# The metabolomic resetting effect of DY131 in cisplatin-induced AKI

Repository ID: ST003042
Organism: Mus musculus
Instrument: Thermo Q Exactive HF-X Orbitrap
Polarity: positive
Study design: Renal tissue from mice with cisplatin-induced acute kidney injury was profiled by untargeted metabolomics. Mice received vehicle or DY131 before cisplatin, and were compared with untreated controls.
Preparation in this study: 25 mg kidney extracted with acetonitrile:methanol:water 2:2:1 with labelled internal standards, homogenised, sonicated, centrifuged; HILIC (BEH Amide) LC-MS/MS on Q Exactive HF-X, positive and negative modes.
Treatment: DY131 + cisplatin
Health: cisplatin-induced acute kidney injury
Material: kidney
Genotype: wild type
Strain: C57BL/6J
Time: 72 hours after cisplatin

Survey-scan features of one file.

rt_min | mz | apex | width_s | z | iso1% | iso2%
9.54 | 476.8 | 8.8e3 | 8 | - | - | -
9.54 | 248.1 | 7.6e3 | 9 | - | - | -
9.56 | 206.7 | 9.1e4 | 11 | - | - | -
9.56 | 344.2 | 2.9e4 | 60 | - | - | -
9.56 | 270.1 | 1.4e4 | 53 | - | - | -
9.56 | 82.1 | 1.1e4 | 11 | - | - | -
9.56 | 220.1 | 9.1e3 | 18 | - | - | -
9.56 | 75.1 | 6.8e3 | 20 | - | - | -
9.58 | 206.2 | 3.9e5 | 12 | - | - | -
9.58 | 153.1 | 7.8e4 | 18 | - | - | -
9.58 | 325.2 | 3.0e4 | 14 | - | - | -
9.58 | 179.1 | 2.1e4 | 23 | - | - | -
9.58 | 216.1 | 8.8e3 | 18 | - | - | -
9.58 | 286.1 | 8.3e3 | 16 | - | - | -
9.59 | 257.1 | 2.7e4 | 81 | - | - | -
9.59 | 221.1 | 2.0e4 | 60 | - | - | -
9.61 | 178.1 | 1.3e4 | 9 | - | - | -
9.61 | 279.2 | 1.1e4 | 14 | - | - | -
9.61 | 428.0 | 8.7e3 | 17 | - | - | -
9.61 | 305.1 | 6.6e3 | 14 | - | - | -
9.62 | 212.2 | 6.0e4 | 54 | - | - | -
9.62 | 309.2 | 1.9e4 | 28 | - | - | -
9.62 | 329.2 | 1.6e4 | 39 | - | - | -
9.62 | 160.1 | 1.4e4 | 23 | - | - | -
9.62 | 304.1 | 7.3e3 | 5 | - | - | -
9.64 | 412.2 | 2.8e4 | 7 | - | - | -
9.64 | 177.1 | 2.8e4 | 16 | - | - | -
9.64 | 242.2 | 2.7e4 | 46 | - | - | -
9.64 | 195.1 | 2.4e4 | 9 | - | - | -
9.64 | 375.1 | 1.7e4 | 35 | - | - | -
9.64 | 412.7 | 1.5e4 | 6 | - | - | -
9.64 | 244.2 | 1.3e4 | 6 | - | - | -
9.66 | 95.1 | 7.8e4 | 126 | - | - | -
9.66 | 408.2 | 2.2e4 | 19 | - | - | -
9.66 | 254.1 | 1.7e4 | 59 | - | - | -
9.66 | 105.1 | 1.7e4 | 72 | - | - | -
9.66 | 281.1 | 1.5e4 | 64 | - | - | -
9.66 | 433.3 | 1.3e4 | 7 | - | - | -
9.66 | 92.1 | 1.3e4 | 19 | - | - | -
9.66 | 259.1 | 1.1e4 | 18 | - | - | -
9.66 | 232.1 | 4.7e3 | 11 | - | - | -
9.67 | 235.1 | 8.6e3 | 10 | - | - | -
9.67 | 234.1 | 6.5e3 | 12 | - | - | -
9.69 | 165.1 | 1.7e5 | 30 | - | - | -
9.69 | 179.1 | 1.7e4 | 8 | - | - | -
9.70 | 209.2 | 8.5e4 | 13 | 1 | 22 | -
9.70 | 261.1 | 1.5e4 | 31 | - | - | -
9.70 | 297.1 | 7.5e3 | 7 | - | - | -
9.72 | 310.2 | 7.2e4 | 9 | - | - | -
9.72 | 244.2 | 1.8e4 | 12 | - | - | -
9.72 | 315.1 | 8.5e3 | 13 | - | - | -
9.74 | 159.1 | 4.7e4 | 86 | - | - | -
9.74 | 80.0 | 3.3e4 | 14 | - | - | -
9.74 | 82.1 | 1.0e4 | 19 | - | - | -
9.75 | 237.2 | 8.0e4 | 7 | - | - | -
9.75 | 240.1 | 8.6e3 | 15 | - | - | -
9.75 | 215.1 | 6.4e3 | 10 | - | - | -
9.75 | 298.2 | 5.8e3 | 5 | - | - | -
9.77 | 345.2 | 6.4e3 | 7 | - | - | -
9.78 | 106.1 | 8.5e4 | 99 | - | - | -
9.78 | 201.1 | 8.9e3 | 10 | - | - | -
9.78 | 610.2 | 8.8e3 | 21 | - | - | -
9.78 | 81.1 | 7.6e3 | 8 | - | - | -
9.80 | 153.1 | 6.7e4 | 5 | - | - | -
9.80 | 430.2 | 3.0e4 | 40 | - | - | -
9.80 | 457.2 | 8.1e3 | 15 | - | - | -
9.80 | 216.1 | 7.8e3 | 11 | - | - | -
9.82 | 195.1 | 2.5e4 | 12 | - | - | -
9.82 | 323.2 | 2.3e4 | 87 | - | - | -
9.82 | 179.1 | 1.8e4 | 4 | - | - | -
9.82 | 260.2 | 1.1e4 | 33 | - | - | -
9.82 | 399.1 | 1.0e4 | 17 | - | - | -
9.82 | 287.1 | 8.5e3 | 10 | - | - | -
9.83 | 177.1 | 2.7e4 | 5 | - | - | -
9.83 | 198.1 | 1.9e4 | 85 | - | - | -
9.83 | 204.1 | 1.2e4 | 51 | - | - | -
9.83 | 276.2 | 8.7e3 | 16 | - | - | -
9.83 | 76.1 | 5.3e3 | 7 | - | - | -
9.85 | 228.2 | 4.1e4 | 11 | - | - | -
9.87 | 225.2 | 8.9e4 | 10 | - | - | -
9.87 | 237.2 | 7.5e4 | 6 | - | - | -
9.87 | 325.2 | 3.2e4 | 8 | - | - | -
9.87 | 322.2 | 1.9e4 | 18 | - | - | -
9.87 | 292.2 | 1.6e4 | 24 | - | - | -
9.87 | 131.1 | 1.4e4 | 49 | - | - | -
9.87 | 72.1 | 1.3e4 | 18 | - | - | -
9.88 | 209.2 | 1.1e5 | 11 | - | - | -
9.88 | 153.1 | 6.8e4 | 6 | - | - | -
9.88 | 242.2 | 3.4e4 | 25 | - | - | -
9.88 | 351.2 | 2.8e4 | 36 | - | - | -
9.88 | 259.1 | 1.0e4 | 15 | - | - | -
9.88 | 338.1 | 8.6e3 | 12 | - | - | -
9.88 | 426.0 | 7.7e3 | 5 | - | - | -
9.90 | 163.1 | 2.9e4 | 41 | - | - | -
9.91 | 328.2 | 7.8e4 | 84 | - | - | -
9.91 | 279.2 | 9.0e3 | 20 | - | - | -
9.91 | 248.1 | 7.1e3 | 13 | - | - | -
9.93 | 288.3 | 2.9e5 | 63 | 1 | 18 | -
9.93 | 209.2 | 1.3e5 | 20 | 1 | 26 | -
9.93 | 310.2 | 8.2e4 | 18 | - | - | -
9.93 | 256.3 | 6.9e4 | 14 | - | - | -
9.93 | 74.1 | 6.2e4 | 36 | 1 | 12 | 8
9.93 | 250.2 | 1.7e4 | 22 | - | - | -
9.93 | 241.2 | 1.0e4 | 28 | - | - | -
9.93 | 193.2 | 1.0e4 | 28 | - | - | -
9.93 | 307.2 | 1.0e4 | 24 | - | - | -
9.93 | 235.2 | 9.6e3 | 17 | - | - | -
9.93 | 303.1 | 8.7e3 | 19 | - | - | -
9.93 | 203.1 | 6.9e3 | 22 | - | - | -
9.95 | 194.2 | 1.9e5 | 76 | - | - | -
9.95 | 212.2 | 8.4e4 | 28 | - | - | -
9.95 | 236.1 | 6.3e4 | 25 | - | - | -
9.95 | 281.0 | 4.7e4 | 45 | 1 | 24 | -
9.95 | 199.2 | 3.7e4 | 41 | - | - | -
9.95 | 198.0 | 3.6e4 | 14 | - | - | -
9.95 | 233.9 | 2.9e4 | 16 | - | - | -
9.95 | 325.2 | 2.8e4 | 6 | - | - | -
9.95 | 189.0 | 2.6e4 | 25 | - | - | -
9.95 | 324.1 | 1.1e4 | 46 | - | - | -
9.95 | 214.1 | 1.1e4 | 73 | - | - | -
9.95 | 264.2 | 1.0e4 | 27 | - | - | -
9.96 | 237.2 | 1.1e5 | 6 | - | - | -
9.96 | 238.2 | 4.3e4 | 47 | - | - | -
9.96 | 187.1 | 3.4e4 | 11 | - | - | -
9.96 | 119.1 | 1.9e4 | 124 | - | - | -
9.96 | 196.2 | 1.2e4 | 83 | - | - | -
9.96 | 220.1 | 9.0e3 | 10 | - | - | -
9.96 | 201.1 | 6.2e3 | 22 | - | - | -
9.98 | 225.2 | 8.0e4 | 9 | - | - | -
9.98 | 103.1 | 1.7e4 | 28 | - | - | -
9.99 | 235.9 | 2.7e4 | 21 | - | - | -
9.99 | 220.9 | 2.5e4 | 53 | - | - | -
9.99 | 262.2 | 1.2e4 | 7 | - | - | -
10.01 | 179.1 | 2.6e4 | 22 | - | - | -
10.01 | 292.2 | 2.0e4 | 7 | - | - | -
10.01 | 360.1 | 1.3e4 | 61 | - | - | -
10.01 | 233.2 | 1.3e4 | 6 | - | - | -
10.01 | 270.2 | 1.0e4 | 9 | - | - | -
10.01 | 307.2 | 9.8e3 | 17 | - | - | -
10.01 | 552.5 | 7.9e3 | 4 | - | - | -
10.01 | 81.0 | 6.3e3 | 10 | - | - | -
10.01 | 345.0 | 4.9e3 | 15 | - | - | -
10.03 | 97.1 | 2.1e5 | 90 | - | - | -
10.03 | 256.3 | 1.7e5 | 6 | - | - | -
10.03 | 237.2 | 1.0e5 | 20 | - | - | -
10.03 | 155.1 | 3.3e4 | 14 | - | - | -
10.03 | 134.1 | 2.2e4 | 47 | - | - | -
10.03 | 294.2 | 1.6e4 | 26 | - | - | -
10.03 | 253.2 | 1.5e4 | 30 | - | - | -
10.04 | 663.4 | 1.5e4 | 9 | 1 | 53 | -
10.04 | 219.2 | 9.2e3 | 11 | - | - | -
10.06 | 181.0 | 1.8e5 | 5 | - | - | -
10.06 | 191.2 | 4.9e4 | 23 | - | - | -
10.06 | 205.1 | 1.7e4 | 20 | - | - | -
10.07 | 256.3 | 2.7e5 | 10 | 1 | 15 | -
10.07 | 153.1 | 6.6e4 | 24 | - | - | -
10.07 | 359.1 | 6.0e4 | 53 | - | - | -
10.07 | 252.2 | 5.6e4 | 66 | - | - | -
10.07 | 243.1 | 2.1e4 | 9 | - | - | -
10.07 | 420.3 | 6.2e3 | 7 | - | - | -
10.09 | 177.1 | 5.7e4 | 30 | - | - | -
10.09 | 386.1 | 2.4e4 | 66 | - | - | -
10.09 | 292.2 | 1.2e4 | 30 | - | - | -
10.09 | 161.1 | 1.1e4 | 40 | - | - | -
10.11 | 187.1 | 3.7e4 | 9 | - | - | -
10.11 | 121.1 | 1.7e4 | 65 | - | - | -
10.12 | 181.0 | 1.4e5 | 6 | - | - | -
10.12 | 216.1 | 8.2e3 | 16 | - | - | -
10.12 | 298.9 | 7.0e3 | 13 | - | - | -
10.12 | 538.2 | 6.9e3 | 29 | - | - | -
10.12 | 303.1 | 5.6e3 | 26 | - | - | -
10.14 | 433.2 | 6.5e3 | 19 | - | - | -
10.14 | 304.1 | 6.3e3 | 38 | - | - | -
10.16 | 359.1 | 6.0e4 | 27 | - | - | -
10.16 | 315.1 | 1.3e4 | 16 | - | - | -
10.16 | 332.1 | 8.3e3 | 23 | - | - | -
10.17 | 212.2 | 4.1e4 | 6 | - | - | -
10.17 | 288.1 | 3.0e4 | 54 | - | - | -
10.17 | 211.2 | 1.7e4 | 8 | - | - | -
10.17 | 345.1 | 5.6e3 | 14 | - | - | -
10.19 | 229.1 | 6.5e3 | 27 | - | - | -
10.21 | 222.1 | 3.8e4 | 21 | - | - | -
10.21 | 278.1 | 1.8e4 | 111 | - | - | -
10.21 | 402.1 | 8.0e3 | 75 | - | - | -
10.21 | 457.2 | 8.0e3 | 33 | - | - | -
10.22 | 181.0 | 1.2e5 | 11 | - | - | -
10.22 | 234.2 | 5.4e3 | 6 | - | - | -
10.24 | 187.1 | 3.5e4 | 4 | - | - | -
10.24 | 265.1 | 2.8e4 | 29 | - | - | -
10.24 | 253.2 | 1.1e4 | 23 | - | - | -
10.24 | 150.1 | 1.0e4 | 19 | - | - | -
10.26 | 310.2 | 4.0e4 | 13 | - | - | -
10.26 | 103.1 | 1.1e4 | 22 | - | - | -
10.26 | 269.1 | 6.5e3 | 6 | - | - | -
10.26 | 270.2 | 6.4e3 | 5 | - | - | -
10.27 | 250.2 | 1.1e4 | 11 | - | - | -
10.29 | 175.1 | 3.6e4 | 12 | - | - | -
10.32 | 208.2 | 2.0e5 | 21 | - | - | -
10.32 | 211.2 | 1.2e4 | 11 | - | - | -
10.34 | 187.1 | 3.8e4 | 10 | - | - | -
10.34 | 269.1 | 9.4e3 | 7 | - | - | -
10.34 | 387.1 | 6.5e3 | 16 | - | - | -
10.34 | 203.0 | 6.1e3 | 21 | - | - | -
10.34 | 420.3 | 5.2e3 | 18 | - | - | -
10.35 | 346.9 | 9.4e3 | 53 | - | - | -
10.35 | 250.2 | 9.2e3 | 12 | - | - | -
10.35 | 294.2 | 7.8e3 | 33 | - | - | -
10.35 | 221.1 | 7.8e3 | 9 | - | - | -
10.35 | 231.0 | 6.1e3 | 20 | - | - | -
10.35 | 219.2 | 5.9e3 | 9 | - | - | -
10.37 | 243.1 | 1.5e4 | 17 | - | - | -
10.37 | 315.1 | 1.3e4 | 22 | - | - | -
10.37 | 173.1 | 1.1e4 | 8 | - | - | -
10.37 | 323.2 | 8.1e3 | 10 | - | - | -
10.37 | 282.2 | 6.1e3 | 7 | - | - | -
10.37 | 223.1 | 5.7e3 | 11 | - | - | -
10.39 | 302.1 | 1.2e4 | 76 | - | - | -
10.39 | 435.2 | 4.7e3 | 29 | - | - | -
10.39 | 297.2 | 4.5e3 | 6 | - | - | -
10.40 | 200.1 | 1.8e4 | 34 | - | - | -
10.42 | 334.1 | 6.9e3 | 30 | - | - | -
10.45 | 212.2 | 4.6e4 | 6 | - | - | -
10.45 | 265.1 | 2.5e4 | 14 | - | - | -
10.47 | 187.1 | 4.1e4 | 6 | - | - | -
10.50 | 211.2 | 1.1e4 | 13 | - | - | -
10.50 | 244.9 | 5.9e3 | 6 | - | - | -
10.50 | 76.0 | 4.0e3 | 19 | - | - | -
10.52 | 256.3 | 7.9e4 | 8 | - | - | -
10.52 | 268.1 | 1.7e4 | 32 | - | - | -
10.52 | 184.1 | 1.4e4 | 16 | - | - | -
10.52 | 685.2 | 4.9e3 | 17 | - | - | -
10.54 | 806.6 | 2.1e5 | 9 | - | - | -
10.54 | 792.6 | 2.0e5 | 9 | - | - | -
10.54 | 782.6 | 1.1e5 | 9 | - | - | -
10.54 | 759.6 | 4.6e4 | 10 | - | - | -
10.54 | 432.2 | 6.2e3 | 10 | - | - | -
10.55 | 140.1 | 6.9e4 | 32 | - | - | -
10.55 | 323.2 | 7.1e3 | 18 | - | - | -
10.57 | 185.1 | 2.1e4 | 12 | - | - | -
10.59 | 212.2 | 5.0e4 | 6 | - | - | -
10.59 | 199.2 | 3.5e4 | 33 | - | - | -
10.59 | 433.3 | 7.2e3 | 28 | - | - | -
10.59 | 282.2 | 4.9e3 | 5 | - | - | -
10.59 | 365.0 | 4.2e3 | 14 | - | - | -
10.61 | 221.1 | 5.0e3 | 9 | - | - | -
10.62 | 187.1 | 4.3e4 | 6 | - | - | -
10.64 | 256.3 | 6.3e4 | 6 | - | - | -
10.64 | 182.1 | 2.2e4 | 10 | - | - | -
10.64 | 150.1 | 8.9e3 | 11 | - | - | -
10.64 | 898.8 | 6.3e3 | 13 | - | - | -
10.64 | 298.2 | 6.2e3 | 27 | - | - | -
10.64 | 901.8 | 5.7e3 | 15 | - | - | -
10.65 | 145.1 | 6.7e3 | 11 | - | - | -
10.65 | 907.8 | 5.8e3 | 13 | - | - | -
10.65 | 219.1 | 3.2e3 | 7 | - | - | -
10.67 | 420.3 | 5.1e3 | 10 | - | - | -
10.69 | 187.1 | 3.9e4 | 4 | - | - | -
10.69 | 902.8 | 2.1e4 | 28 | - | - | -
10.69 | 252.2 | 1.8e4 | 25 | - | - | -
10.69 | 183.1 | 8.4e3 | 9 | - | - | -
10.71 | 208.2 | 1.6e5 | 5 | - | - | -
10.71 | 137.0 | 7.5e4 | 7 | - | - | -
10.71 | 256.3 | 5.7e4 | 4 | - | - | -
10.71 | 876.8 | 9.2e3 | 28 | 1 | 69 | -
10.71 | 292.1 | 8.7e3 | 44 | - | - | -
10.71 | 923.7 | 7.6e3 | 20 | - | - | -
10.71 | 75.1 | 3.5e3 | 8 | - | - | -
10.72 | 197.1 | 1.1e4 | 28 | - | - | -
10.72 | 900.8 | 9.1e3 | 22 | - | - | -
10.72 | 150.1 | 7.5e3 | 11 | - | - | -
10.72 | 433.3 | 5.6e3 | 9 | - | - | -
10.72 | 362.9 | 5.2e3 | 18 | - | - | -
10.72 | 297.2 | 5.2e3 | 19 | - | - | -
10.74 | 235.2 | 4.5e3 | 7 | - | - | -
10.75 | 236.1 | 2.9e4 | 25 | - | - | -
10.77 | 208.2 | 1.5e5 | 4 | - | - | -
10.77 | 903.8 | 1.4e4 | 25 | - | - | -
10.77 | 224.2 | 8.6e3 | 6 | - | - | -
10.77 | 253.2 | 5.2e3 | 14 | - | - | -
10.81 | 212.2 | 7.7e4 | 13 | - | - | -
10.81 | 199.2 | 3.3e4 | 11 | - | - | -
10.82 | 208.2 | 1.8e5 | 5 | - | - | -
10.84 | 201.1 | 4.5e3 | 25 | - | - | -
10.86 | 142.1 | 2.3e4 | 22 | - | - | -
10.87 | 153.1 | 5.6e4 | 24 | - | - | -
10.87 | 113.1 | 3.1e4 | 8 | - | - | -
10.87 | 198.1 | 1.0e4 | 16 | - | - | -
10.87 | 233.9 | 7.8e3 | 16 | - | - | -
10.87 | 279.2 | 7.7e3 | 53 | - | - | -
10.87 | 904.8 | 7.1e3 | 27 | - | - | -
10.87 | 219.0 | 6.8e3 | 13 | - | - | -
10.89 | 247.1 | 1.7e4 | 11 | - | - | -
10.92 | 194.2 | 1.0e5 | 24 | - | - | -
10.92 | 97.1 | 9.6e4 | 19 | - | - | -
10.92 | 105.1 | 1.5e4 | 19 | - | - | -
10.92 | 234.2 | 4.2e3 | 9 | - | - | -
10.94 | 170.1 | 3.5e4 | 12 | - | - | -
10.94 | 224.2 | 2.0e4 | 8 | - | - | -
10.94 | 269.1 | 8.4e3 | 12 | - | - | -
10.94 | 235.2 | 7.7e3 | 39 | - | - | -
10.95 | 251.0 | 1.2e4 | 39 | - | - | -
10.97 | 167.1 | 4.3e4 | 10 | - | - | -
10.97 | 289.2 | 2.5e4 | 8 | - | - | -
10.97 | 203.0 | 7.1e3 | 36 | - | - | -
10.97 | 233.0 | 5.9e3 | 14 | - | - | -
10.99 | 185.1 | 2.2e4 | 23 | - | - | -
10.99 | 180.1 | 1.7e4 | 15 | - | - | -
10.99 | 223.0 | 6.1e3 | 30 | - | - | -
11.00 | 247.1 | 1.9e4 | 7 | - | - | -
11.00 | 175.1 | 6.3e3 | 24 | - | - | -
11.00 | 284.0 | 5.7e3 | 12 | - | - | -
11.02 | 208.2 | 2.2e5 | 12 | - | - | -
11.02 | 256.3 | 5.8e4 | 23 | 1 | 23 | -
11.02 | 187.1 | 4.7e4 | 21 | - | - | -
11.02 | 258.1 | 2.3e4 | 23 | - | - | -
11.02 | 241.0 | 1.1e4 | 11 | - | - | -
11.02 | 240.1 | 5.6e3 | 19 | - | - | -
11.03 | 167.1 | 5.2e4 | 7 | - | - | -
11.03 | 161.1 | 1.2e4 | 56 | - | - | -
11.03 | 611.2 | 7.7e3 | 14 | - | - | -
11.03 | 189.1 | 7.1e3 | 36 | - | - | -
11.03 | 433.3 | 6.6e3 | 10 | - | - | -
11.05 | 182.1 | 3.7e4 | 31 | - | - | -
11.05 | 200.1 | 1.4e4 | 7 | - | - | -
11.05 | 282.2 | 8.6e3 | 17 | - | - | -
11.05 | 417.2 | 5.5e3 | 11 | - | - | -
11.05 | 352.3 | 4.7e3 | 10 | - | - | -
11.07 | 104.1 | 3.1e5 | 48 | - | - | -
11.07 | 194.2 | 1.2e5 | 10 | - | - | -
11.07 | 768.5 | 8.8e3 | 18 | - | - | -
11.08 | 160.9 | 2.1e4 | 14 | - | - | -
11.08 | 703.6 | 7.1e3 | 28 | - | - | -
11.08 | 298.1 | 6.7e3 | 33 | - | - | -
11.08 | 296.2 | 6.2e3 | 13 | - | - | -
11.10 | 364.1 | 3.4e4 | 49 | - | - | -
11.10 | 177.1 | 2.3e4 | 25 | - | - | -
11.10 | 227.2 | 2.3e4 | 16 | - | - | -
11.10 | 224.2 | 2.1e4 | 11 | - | - | -
11.10 | 334.1 | 7.9e3 | 25 | - | - | -
11.11 | 187.1 | 5.5e4 | 16 | - | - | -
11.11 | 198.2 | 1.5e4 | 37 | - | - | -
11.11 | 200.1 | 1.4e4 | 6 | - | - | -
11.11 | 291.1 | 1.2e4 | 46 | - | - | -
11.11 | 265.1 | 1.2e4 | 37 | - | - | -
11.11 | 810.6 | 7.8e3 | 13 | - | - | -
11.11 | 246.1 | 5.6e3 | 9 | - | - | -
11.13 | 186.1 | 9.3e3 | 34 | - | - | -
11.13 | 524.4 | 8.6e3 | 37 | - | - | -
11.15 | 95.1 | 5.2e4 | 24 | - | - | -
11.15 | 108.1 | 4.4e4 | 18 | - | - | -
11.15 | 80.0 | 3.4e4 | 89 | - | - | -
11.15 | 236.1 | 3.2e4 | 16 | - | - | -
11.15 | 85.1 | 2.3e4 | 8 | - | - | -
11.15 | 241.1 | 1.4e4 | 10 | - | - | -
11.15 | 81.0 | 1.3e4 | 64 | - | - | -
11.15 | 197.1 | 1.2e4 | 11 | - | - | -
11.15 | 302.1 | 8.1e3 | 27 | - | - | -
11.15 | 223.1 | 7.8e3 | 35 | - | - | -
11.16 | 323.2 | 8.2e3 | 20 | - | - | -
11.18 | 208.2 | 2.1e5 | 8 | - | - | -
11.18 | 153.1 | 7.2e4 | 19 | - | - | -
11.18 | 256.3 | 5.4e4 | 8 | - | - | -
11.18 | 346.1 | 2.7e4 | 24 | 1 | 26 | -
11.18 | 294.2 | 1.1e4 | 15 | - | - | -
11.18 | 412.2 | 8.2e3 | 10 | - | - | -
11.18 | 220.2 | 6.5e3 | 25 | - | - | -
11.18 | 365.1 | 6.1e3 | 8 | - | - | -
11.19 | 124.1 | 7.2e4 | 28 | - | - | -
11.19 | 179.0 | 2.0e4 | 29 | - | - | -
11.19 | 200.1 | 1.4e4 | 7 | - | - | -
11.19 | 538.2 | 1.1e4 | 17 | - | - | -
11.19 | 432.2 | 9.0e3 | 59 | - | - | -
11.19 | 230.1 | 5.7e3 | 17 | - | - | -
11.19 | 232.2 | 4.7e3 | 6 | - | - | -
11.21 | 113.1 | 5.3e4 | 27 | - | - | -
11.21 | 141.1 | 3.7e4 | 43 | - | - | -
11.21 | 85.1 | 2.9e4 | 9 | - | - | -
11.21 | 184.1 | 1.3e4 | 43 | - | - | -
11.21 | 783.6 | 9.9e3 | 28 | - | - | -
11.22 | 197.0 | 1.1e4 | 27 | - | - | -
11.22 | 72.1 | 7.5e3 | 23 | - | - | -
11.24 | 169.1 | 2.2e5 | 15 | - | - | -
11.24 | 224.2 | 2.0e4 | 9 | - | - | -
11.26 | 194.2 | 1.2e5 | 10 | - | - | -
11.26 | 408.2 | 1.8e4 | 42 | - | - | -
11.26 | 496.3 | 1.6e4 | 27 | - | - | -
11.26 | 206.1 | 1.5e4 | 34 | - | - | -
11.26 | 216.1 | 7.5e3 | 12 | - | - | -
11.27 | 223.1 | 1.2e4 | 25 | - | - | -
11.27 | 196.1 | 1.2e4 | 26 | - | - | -
11.29 | 167.2 | 8.3e4 | 23 | - | - | -
11.29 | 256.3 | 6.7e4 | 4 | 1 | 22 | -
11.29 | 200.1 | 1.5e4 | 11 | - | - | -
11.29 | 760.6 | 1.2e4 | 27 | - | - | -
11.29 | 292.1 | 8.1e3 | 17 | - | - | -
11.29 | 234.0 | 8.1e3 | 37 | - | - | -
11.29 | 201.1 | 7.7e3 | 9 | - | - | -
11.29 | 766.5 | 7.0e3 | 13 | - | - | -
11.30 | 734.6 | 1.2e4 | 25 | - | - | -
11.30 | 786.6 | 8.6e3 | 22 | - | - | -
